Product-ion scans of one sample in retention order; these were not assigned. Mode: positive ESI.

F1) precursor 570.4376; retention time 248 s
#mz;Intensity
133.0648;5
133.0871;1
177.0905;58
255.2305;2
263.2356;2
371.2076;15
489.4662;15
499.4521;1
507.4741;2
517.4603;14
535.4685;11
553.4249;1
553.4804;15
570.4371;100

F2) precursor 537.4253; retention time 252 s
#mz;Intensity
59.0630;17
281.0506;1
282.0522;4
305.0309;1
337.2006;4
372.9418;4
414.9615;1
416.0443;2
417.1646;3
417.2856;5
433.3023;1
435.1803;2
451.3030;3
477.3219;11
504.0984;3
519.4661;2
520.1481;2
537.4237;100

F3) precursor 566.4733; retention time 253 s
#mz;Intensity
88.1129;30
135.1186;1
147.1148;2
176.1285;1
229.1870;1
273.2514;1
369.3513;51
391.2902;1
419.3503;3
479.3711;7
531.4122;1
531.4588;1
548.3780;4
549.3228;2
549.4329;3
566.4764;100

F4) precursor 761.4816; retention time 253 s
#mz;Intensity
179.1065;3
184.0737;2
203.1422;2
219.1740;75
688.3870;2
701.3867;2
744.4529;10
761.4838;100

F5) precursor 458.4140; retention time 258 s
#mz;Intensity
88.1124;77
155.0314;7
156.0354;4
173.0430;9
173.0525;4
174.0457;9
285.1657;11
286.1738;11
304.1812;4
315.1786;13
397.2929;20
398.2959;100
416.3048;43
417.1639;4
423.3752;6
441.3329;20
441.3981;5
458.4117;54

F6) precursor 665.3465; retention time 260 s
#mz;Intensity
119.0847;12
131.0847;4
133.0660;9
235.1526;5
237.1604;20
251.1447;3
263.1331;2
279.1247;5
307.1227;5
411.1805;10
413.2058;4
429.1960;8
441.2000;9
531.2864;5
545.2576;12
603.4506;4
605.4436;17
665.3497;100

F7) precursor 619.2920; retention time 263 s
#mz;Intensity
117.0073;2
117.0138;1
229.0629;1
321.2379;1
366.8323;2
496.9341;1
533.2235;4
559.0629;3
559.1058;6
559.3240;1
560.1437;1
563.2160;2
589.2732;20
619.2909;100

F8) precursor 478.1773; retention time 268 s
#mz;Intensity
73.0482;4
88.1130;33
207.0322;14
221.0841;19
223.0633;25
225.0428;7
239.0960;3
265.0190;6
266.9993;22
268.9773;3
281.0508;61
285.0100;5
297.0818;29
299.0621;10
355.0695;74
371.1011;100
461.1499;3
478.1783;29

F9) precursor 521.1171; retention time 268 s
#mz;Intensity
59.0589;12
59.0648;4
223.0568;52
223.0733;21
281.0449;100
297.0844;18
316.8906;28
360.3228;10
401.1840;42

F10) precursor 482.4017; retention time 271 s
#mz;Intensity
133.0653;25
133.0860;10
177.0916;100
177.1128;16
209.0291;11
283.0534;18
283.1537;40
283.1736;69
284.0482;33
285.0481;21
301.0776;11
357.0669;21
359.0684;34
373.0890;20
375.0985;48
422.3268;12
465.3620;11
465.3716;22

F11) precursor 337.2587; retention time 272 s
#mz;Intensity
98.9721;27
149.0218;26
209.1319;9
214.9469;4
216.9525;13
337.2566;100

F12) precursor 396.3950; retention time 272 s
#mz;Intensity
59.0631;100
71.0864;2
101.0587;2
149.0223;17
249.0767;4
261.1498;8
303.3055;4
321.3179;4
338.3396;22
379.2073;5
379.2208;4
396.3934;35

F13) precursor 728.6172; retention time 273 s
#mz;Intensity
113.1331;4
149.0232;39
167.0350;13
261.1504;5
279.1600;12
391.2840;100
728.6202;2

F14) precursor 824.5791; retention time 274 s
#mz;Intensity
184.0727;19
806.5646;100
824.5749;90

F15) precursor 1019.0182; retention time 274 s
#mz;Intensity
343.3504;5
344.3496;100
681.6815;80
1019.0157;15

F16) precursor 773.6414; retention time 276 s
#mz;Intensity
184.0733;4
376.2883;9
394.2984;3
419.3156;2
435.4003;6
436.3091;100
436.4046;6
454.3189;4
773.6411;62

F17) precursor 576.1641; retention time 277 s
#mz;Intensity
88.1147;9
231.0779;7
299.0279;7
463.0486;54
470.2308;9
479.0775;93
496.4213;7
497.0889;11
503.2822;6
503.3098;6
516.3104;15
520.1038;100
541.4401;7
541.4706;6
559.3094;24
559.3603;24
559.4646;10
576.1705;97

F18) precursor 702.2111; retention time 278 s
#mz;Intensity
207.0330;5
223.0634;17
266.9985;18
281.0509;21
299.0659;6
341.0196;30
355.0685;72
359.0247;7
371.1012;61
429.0866;43
445.1207;48
519.1534;6
643.3032;4
644.2773;4
644.2950;17
667.1776;20
685.1618;5
702.2140;100

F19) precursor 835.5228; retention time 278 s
#mz;Intensity
219.1716;18
280.0949;6
391.2826;5
417.1617;6
418.1642;9
419.1618;5
487.2368;3
544.2692;8
594.2678;5
706.3654;9
706.3912;5
715.4556;4
762.4390;17
775.3322;5
775.4753;3
800.5314;4
818.4980;37
835.5343;100

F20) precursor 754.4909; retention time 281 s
#mz;Intensity
116.1040;3
132.1368;3
184.0737;5
338.3444;16
417.1586;100
613.4936;7
621.3024;7
621.3289;11
646.3167;3
694.3592;10
694.3726;4
719.6025;3
737.2452;15
754.4896;22

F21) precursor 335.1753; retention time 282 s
#mz;Intensity
57.0718;6
145.1010;5
149.0208;10
155.0876;10
213.1298;2
213.1566;12
215.1431;9
243.1768;10
256.9694;15
271.2053;31
279.1176;22
283.1449;11
335.1789;100

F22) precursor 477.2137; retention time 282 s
#mz;Intensity
147.1161;4
159.0792;3
193.0415;4
205.0410;3
213.1655;5
215.1416;13
223.0518;22
241.0627;3
243.1745;3
271.2049;19
279.1131;32
281.1271;3
297.1216;3
305.0323;19
335.1774;57
361.0955;46
417.1576;100
477.2192;4

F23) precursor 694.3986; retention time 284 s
#mz;Intensity
74.0983;9
184.0751;3
253.2519;1
509.1831;1
565.2405;1
579.5309;45
621.3032;12
643.2845;1
643.3109;3
694.3962;100

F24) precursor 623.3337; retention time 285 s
#mz;Intensity
223.0505;13
224.0536;11
271.2058;6
272.2076;7
279.1133;11
280.1176;11
281.1201;6
335.1764;7
336.1811;12
337.1840;11
435.1601;7
454.1248;20
455.1272;24
509.1850;8
510.1891;43
511.1895;100
566.2487;21
567.2528;78

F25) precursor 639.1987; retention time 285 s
#mz;Intensity
223.0518;6
224.0554;4
271.2057;5
272.2089;6
279.1145;8
280.1177;6
335.1775;9
336.1807;11
453.1220;9
454.1263;12
509.1842;21
510.1871;29
565.2477;12
566.2496;38
621.3094;14
622.3110;100
623.9457;6
624.1391;4

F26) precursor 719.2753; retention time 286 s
#mz;Intensity
184.0727;16
367.0984;2
385.1059;1
465.3430;1
617.1843;1
659.2534;3
695.2825;1
701.5521;1
701.5898;1
719.2797;100

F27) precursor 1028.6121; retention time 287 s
#mz;Intensity
391.2846;2
509.1848;4
565.2474;8
621.3109;100
638.3362;35
1028.6169;10

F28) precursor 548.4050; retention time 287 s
#mz;Intensity
376.3980;24
394.3989;8
394.4144;4
468.3932;4
474.3666;6
505.3633;3
513.4177;4
530.4008;14
531.3635;1
546.6671;1
548.4077;100

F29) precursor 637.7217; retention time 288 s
#mz;Intensity
215.1432;2
223.0522;6
271.2057;5
279.1151;7
335.1770;10
397.0592;2
453.1226;12
509.1846;40
565.2473;32
621.3076;100

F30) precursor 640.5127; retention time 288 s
#mz;Intensity
223.0523;4
224.0555;3
272.2090;3
279.1146;3
280.1177;4
281.1206;2
335.1776;3
336.1814;5
337.1826;4
454.1257;6
455.1282;7
509.1829;3
510.1877;18
511.1907;31
566.2503;9
567.2529;30
622.3124;5
623.3145;100

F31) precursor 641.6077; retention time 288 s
#mz;Intensity
455.1288;4
456.1321;3
510.1887;3
511.1897;12
512.1936;17
567.2520;5
568.2562;16
623.3148;3
624.3188;100

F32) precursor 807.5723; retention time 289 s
#mz;Intensity
184.0741;18
185.0772;3
187.0947;4
566.2704;1
572.3293;3
621.3004;2
639.3554;2
643.2996;8
644.3041;2
719.2643;12
748.2650;5
771.4831;1
789.5601;23
790.2635;15
790.4931;4
790.5254;4
790.5931;2
807.5741;100

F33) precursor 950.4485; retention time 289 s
#mz;Intensity
295.2316;3
330.2743;3
453.1039;5
509.1727;3
509.1902;5
565.2448;8
621.3104;100
638.3345;39
640.2676;6
640.2943;3
945.3654;10

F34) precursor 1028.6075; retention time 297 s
#mz;Intensity
149.0232;4
391.2824;30
509.1848;2
565.2454;7
621.3084;100
638.3359;32
1028.6122;20

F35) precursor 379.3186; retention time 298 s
#mz;Intensity
149.0220;14
154.9314;2
172.9453;10
196.9364;2
198.9581;4
214.9528;44
232.9588;2
232.9695;6
256.9602;12
256.9973;3
258.9639;11
274.9775;8
275.0125;8
276.9625;3
319.0009;7
319.0426;2
361.2840;3
379.3182;100

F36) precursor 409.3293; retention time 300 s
#mz;Intensity
57.0731;4
71.0867;6
113.1327;7
114.1349;2
121.0309;3
149.0231;100
150.0264;56
151.0775;3
167.0361;18
168.0374;11
261.1490;3
262.1524;3
279.1578;5
280.1633;14
335.2598;2
391.3399;3
392.2887;95
409.3331;26

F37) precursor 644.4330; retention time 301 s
#mz;Intensity
105.0698;9
106.0743;2
227.1298;3
386.2927;4
459.2958;2
506.3464;5
507.3668;3
627.4157;100

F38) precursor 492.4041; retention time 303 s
#mz;Intensity
59.0624;4
60.0820;2
88.1130;2
100.1134;4
101.1097;2
102.1281;100
251.0445;12
307.1091;20
328.0326;2
363.1701;56
419.2355;21
475.2964;54
475.3962;3
492.4021;54

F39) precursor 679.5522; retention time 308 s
#mz;Intensity
59.0622;12
184.0733;24
185.0762;14
186.0782;12
187.0833;5
500.4963;2
622.4752;3
676.5483;6
677.1712;2
679.5545;100

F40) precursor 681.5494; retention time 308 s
#mz;Intensity
252.2337;1
468.4792;3
474.4658;2
492.4753;1
498.4850;18
621.3012;1
622.4775;31
639.3330;2
664.4650;1
681.5510;100

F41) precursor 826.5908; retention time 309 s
#mz;Intensity
184.0724;15
549.4842;9
549.5090;2
766.4916;2
808.5762;100
826.5881;82

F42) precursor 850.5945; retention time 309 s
#mz;Intensity
184.0736;22
667.5135;2
791.5103;3
832.5856;88
850.5894;100

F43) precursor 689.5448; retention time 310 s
#mz;Intensity
184.0714;17
185.0807;9
476.0106;4
498.4804;11
622.4620;12
622.4820;31
638.0959;6
638.4571;8
654.1184;16
681.5532;79
689.5477;100

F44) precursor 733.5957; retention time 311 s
#mz;Intensity
184.0731;35
414.3074;3
675.5407;100
715.5878;2

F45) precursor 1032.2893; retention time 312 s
#mz;Intensity
104.1090;2
184.0696;2
616.1807;2
694.5258;3
695.0087;18
695.5361;4
697.5233;6
723.5305;3
786.5510;7
837.4932;6
940.5245;3
972.4221;3
972.4684;2
1032.2905;100

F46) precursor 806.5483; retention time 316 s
#mz;Intensity
184.0731;14
222.0882;1
341.1225;1
537.3387;4
550.3480;3
606.4086;2
621.4352;3
649.4310;1
650.4338;4
661.4671;11
689.4710;1
706.4662;1
724.5410;2
747.4860;1
748.5436;3
760.5443;1
788.5805;3
806.5554;100

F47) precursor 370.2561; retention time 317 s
#mz;Intensity
79.0535;1
86.0963;2
118.9180;4
136.9318;3
162.9473;27
180.9557;7
184.0755;2
222.0205;3
223.0939;1
240.0315;4
262.2514;14
264.2614;4
292.1959;2
331.7237;2
353.3368;4
358.2390;1
361.2517;30
370.2589;100

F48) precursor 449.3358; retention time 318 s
#mz;Intensity
59.0630;86
271.1193;5
419.2444;21
431.3602;6
449.3335;100

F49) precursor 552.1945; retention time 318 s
#mz;Intensity
207.0320;32
209.0112;7
223.0632;100
225.0413;17
266.9984;8
281.0519;62
297.0831;5
299.0624;16
313.1126;21
315.0947;5
341.0171;32
355.0697;37
359.0308;6
371.0996;24
429.0894;42
445.1193;66
535.1651;20
552.1912;41

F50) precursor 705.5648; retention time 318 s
#mz;Intensity
125.0022;1
163.1142;1
184.0724;27
185.0779;11
186.0784;11
187.0780;5
188.0752;1
219.1678;3
264.2686;1
357.0714;1
525.5072;2
564.0666;1
648.5021;2
687.5598;3
702.5599;3
703.5646;2
705.5648;100

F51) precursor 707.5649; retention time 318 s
#mz;Intensity
184.0736;1
494.4888;3
500.4865;2
518.5008;2
524.4988;14
648.4897;25
707.5627;100

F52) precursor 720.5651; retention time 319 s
#mz;Intensity
104.1105;5
184.0719;32
208.0019;6
219.1725;6
262.2509;8
280.2625;14
313.1448;6
330.1775;7
370.2555;6
391.2847;7
461.7887;20
500.4793;100
518.4869;85
519.4873;11
650.4337;5
654.3946;10
680.4290;29
690.9980;56

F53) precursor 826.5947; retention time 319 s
#mz;Intensity
184.0738;17
808.5822;100
826.5898;71

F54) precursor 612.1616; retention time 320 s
#mz;Intensity
207.0313;11
223.0644;31
225.0426;5
266.9988;6
268.9761;4
281.0513;98
297.0812;67
299.0627;28
355.0699;100
371.0978;6
373.0851;10
400.9818;6
489.0555;10
505.0899;12
577.1250;4
595.1318;18
595.1520;6
612.1656;58

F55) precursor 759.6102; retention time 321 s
#mz;Intensity
184.0733;35
699.5299;3
701.5568;100

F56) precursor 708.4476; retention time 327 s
#mz;Intensity
88.1134;13
184.0744;3
280.2549;1
455.8077;1
488.4823;4
506.4776;2
506.4959;3
525.4984;5
621.3412;7
621.3812;2
648.4885;2
649.4991;4
668.4236;1
678.9927;4
690.5718;2
691.3663;1
704.5264;1
708.4433;100

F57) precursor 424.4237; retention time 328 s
#mz;Intensity
59.0633;25
59.0720;4
133.0822;6
149.0252;9
180.9573;4
239.1478;22
240.0258;3
250.2564;3
355.2524;27
362.2375;4
364.2584;100
364.7574;3
365.2576;9
373.2628;13
407.3924;3
418.2085;6
418.2172;3
424.4222;17

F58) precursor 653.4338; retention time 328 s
#mz;Intensity
59.0607;1
104.0632;2
119.0856;24
653.4416;100

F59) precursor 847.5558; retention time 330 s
#mz;Intensity
184.0715;3
219.1725;8
401.1924;8
429.3765;2
444.2075;2
464.4333;2
552.3397;16
686.3842;3
718.3989;4
770.5052;15
787.5276;100
798.5012;2
830.5206;11
830.5541;3
847.5553;96

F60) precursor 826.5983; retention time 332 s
#mz;Intensity
184.0734;22
643.4686;16
767.4619;14
808.5808;100

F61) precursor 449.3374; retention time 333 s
#mz;Intensity
59.0626;100
59.0846;3
142.1660;4
149.0261;3
150.0235;3
165.0925;12
166.0923;7
167.1026;8
291.2047;3
308.2038;6
431.3782;60

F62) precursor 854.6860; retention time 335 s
#mz;Intensity
149.0227;16
167.0326;5
184.0722;7
261.1477;5
279.1561;7
391.2820;100
408.3062;5
429.3733;26
447.3448;14
447.3752;4
577.5124;5
794.5251;2
810.4905;7
810.5147;3
836.6138;18
854.6736;6

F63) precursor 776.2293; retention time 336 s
#mz;Intensity
184.0735;5
223.0640;5
266.9981;4
281.0517;10
297.0829;5
299.0624;3
341.0187;11
355.0698;36
371.1014;38
429.0890;18
445.1194;19
503.1066;12
519.1382;5
593.4527;16
717.4448;17
730.5338;4
741.1974;15
776.2305;100

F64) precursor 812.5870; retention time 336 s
#mz;Intensity
184.0733;18
752.5130;5
754.5346;100
794.6078;15
812.5953;62

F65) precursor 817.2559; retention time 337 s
#mz;Intensity
59.0640;3
163.1134;2
179.1062;9
184.0732;16
219.1748;23
220.1785;3
470.2255;4
536.3456;2
582.3412;3
688.3925;5
730.5375;100
744.4525;3
795.4884;3
800.5190;15
817.2592;35

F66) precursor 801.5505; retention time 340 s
#mz;Intensity
203.1427;7
219.1737;100
219.9262;2
220.1436;5
566.3558;2
672.3968;2
728.4600;9
784.5206;38
798.9713;4
801.5459;52

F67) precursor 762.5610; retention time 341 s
#mz;Intensity
184.0733;13
185.0738;1
502.3191;1
573.4882;2
579.4821;1
621.4844;11
703.4883;1
704.5226;1
745.5629;1
760.1052;1
762.5574;100

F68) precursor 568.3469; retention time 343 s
#mz;Intensity
327.0783;8
383.1399;20
439.2021;48
495.2642;37
551.3268;100
568.3504;11

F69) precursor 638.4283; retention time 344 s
#mz;Intensity
88.1136;6
223.0468;2
271.2039;2
279.1145;4
335.1774;6
397.0525;3
453.1178;9
509.1812;29
565.2436;17
619.3157;3
621.3076;100
638.4344;24

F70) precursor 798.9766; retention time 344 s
#mz;Intensity
57.0711;5
113.1352;3
124.9975;3
149.0221;36
167.0329;12
184.0732;54
261.1461;4
279.1542;16
391.2801;100
780.5638;9

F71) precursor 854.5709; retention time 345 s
#mz;Intensity
184.0728;15
476.3210;1
502.3212;1
577.5172;28
600.2853;1
671.4958;1
794.4909;2
795.4739;1
801.5778;1
836.6227;2
837.5458;3
854.5645;100

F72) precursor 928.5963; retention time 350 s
#mz;Intensity
651.5314;100
911.5612;20
928.5825;28

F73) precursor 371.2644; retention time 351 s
#mz;Intensity
55.0580;1
86.0959;3
118.9176;6
118.9245;1
129.0587;2
136.9315;3
149.1274;1
162.9478;18
166.0658;2
180.9613;9
184.0723;6
240.0339;8
264.2707;13
354.3716;6
354.3889;10
355.0663;2
362.2603;38
371.2675;100

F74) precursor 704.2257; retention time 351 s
#mz;Intensity
86.0978;3
125.0004;6
184.0734;100
185.0760;24
685.5614;2
686.5645;5
702.3176;3

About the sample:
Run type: pooled QC
Method: reversed phase LC-QTOF
Title: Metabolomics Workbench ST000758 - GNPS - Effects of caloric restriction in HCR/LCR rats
